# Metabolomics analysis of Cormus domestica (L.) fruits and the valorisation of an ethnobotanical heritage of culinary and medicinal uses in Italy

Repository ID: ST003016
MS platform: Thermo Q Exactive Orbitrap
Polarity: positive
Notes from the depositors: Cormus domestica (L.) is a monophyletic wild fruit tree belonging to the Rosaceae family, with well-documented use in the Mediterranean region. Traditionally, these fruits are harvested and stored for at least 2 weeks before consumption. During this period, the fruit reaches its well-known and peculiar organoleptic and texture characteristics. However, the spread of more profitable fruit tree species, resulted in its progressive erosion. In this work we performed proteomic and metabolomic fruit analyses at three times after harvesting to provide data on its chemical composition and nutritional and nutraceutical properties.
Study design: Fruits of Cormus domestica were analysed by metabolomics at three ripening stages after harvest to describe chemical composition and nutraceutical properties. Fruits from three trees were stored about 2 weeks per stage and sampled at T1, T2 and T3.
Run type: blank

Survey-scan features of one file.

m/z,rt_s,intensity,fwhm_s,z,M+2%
170.997,2,3.3e5,31,-,-
138.055,3,6.8e5,26,-,-
299.258,3,6.1e5,210,-,-
281.247,3,5.5e5,212,-,-
369.351,3,4.1e5,10,-,-
167.971,4,1.2e6,30,-,-
135.945,5,3.3e5,29,-,-
130.982,6,5.3e5,30,-,-
239.237,6,5.2e5,30,-,-
240.180,10,3.1e5,24,-,-
127.039,12,1.8e6,291,-,-
101.060,12,1.5e6,376,-,-
87.044,12,1.0e6,194,-,-
153.054,12,1.0e6,25,-,-
139.039,12,8.4e5,25,-,-
137.060,12,8.3e5,352,-,-
145.049,12,7.2e5,208,-,-
131.070,12,5.2e5,269,-,-
163.050,12,3.5e5,264,-,-
187.096,12,2.5e5,132,-,-
170.973,16,3.6e5,31,-,-
157.963,18,1.8e6,3,-,-
139.953,18,1.7e6,3,-,-
148.976,18,1.4e6,21,-,-
148.953,18,1.3e6,3,-,-
171.979,18,9.0e5,2,-,-
159.962,18,8.6e5,3,-,-
141.951,18,6.8e5,3,-,-
166.964,18,6.4e5,2,-,-
150.951,18,5.8e5,3,-,-
180.979,18,3.8e5,2,-,-
189.980,18,3.2e5,3,-,-
173.977,19,4.1e5,4,-,-
184.985,19,2.1e6,25,-,-
143.959,19,2.0e6,7,-,-
174.975,19,1.9e6,3,-,-
175.985,19,1.9e6,7,-,-
137.980,19,1.7e6,1,-,-
103.955,19,1.6e6,1,-,-
114.964,19,1.5e6,2,-,-
181.979,19,1.4e6,3,-,-
126.981,19,1.4e6,1,-,-
169.960,19,1.4e6,2,-,-
126.937,19,1.4e6,1,-,-
176.974,19,1.4e6,2,-,-
122.974,19,1.3e6,189,-,-
130.987,19,1.1e6,3,-,-
163.965,19,1.0e6,13,-,-
146.944,19,1.0e6,1,-,-
171.959,19,9.6e5,3,-,-
145.954,19,8.8e5,4,-,-
94.955,19,8.4e5,2,-,-
186.981,19,8.2e5,25,-,-
183.976,19,8.1e5,2,-,-
118.967,19,7.8e5,3,-,-
177.980,19,7.6e5,7,-,-
105.963,19,7.2e5,2,-,-
128.933,19,6.8e5,2,-,-
128.979,19,6.4e5,2,-,-
252.973,19,6.2e5,24,-,-
148.943,19,6.1e5,2,-,-
185.974,19,5.5e5,3,-,-
131.961,19,5.5e5,3,-,-
132.983,19,4.6e5,2,-,-
130.932,19,4.6e5,2,-,-
190.979,19,3.9e5,3,-,-
98.961,19,3.8e5,2,-,-
104.107,19,3.5e5,5,-,-
98.950,19,3.2e5,2,-,-
80.939,19,3.1e5,2,-,-
141.921,19,2.9e5,4,-,-
148.934,19,2.7e5,2,-,-
113.964,20,2.2e6,26,-,-
117.980,20,1.1e6,3,-,-
105.954,20,6.5e5,2,-,-
139.963,20,4.2e5,26,-,-
107.960,20,4.1e5,2,-,-
155.081,20,3.2e5,283,-,-
136.075,21,4.5e5,26,-,-
157.097,21,3.0e5,203,-,-
150.112,22,2.9e5,25,-,-
147.965,23,2.7e5,30,-,-
136.953,23,1.6e6,9,-,-
118.942,23,1.5e6,25,-,-
178.963,23,8.3e5,9,-,-
164.948,23,5.9e5,5,-,-
149.972,23,4.5e5,4,-,-
146.937,23,3.3e5,5,-,-
184.969,23,3.0e5,2,-,-
176.013,23,3.0e5,2,-,-
198.985,24,1.9e6,2,-,-
158.003,24,1.7e6,2,-,-
152.997,24,1.7e6,2,-,-
106.992,24,1.5e6,2,-,-
134.039,24,9.1e5,2,-,-
130.008,24,7.5e5,2,-,-
203.016,24,5.6e5,2,-,-
195.026,24,5.5e5,2,-,-
189.000,24,5.4e5,2,-,-
148.018,24,4.9e5,2,-,-
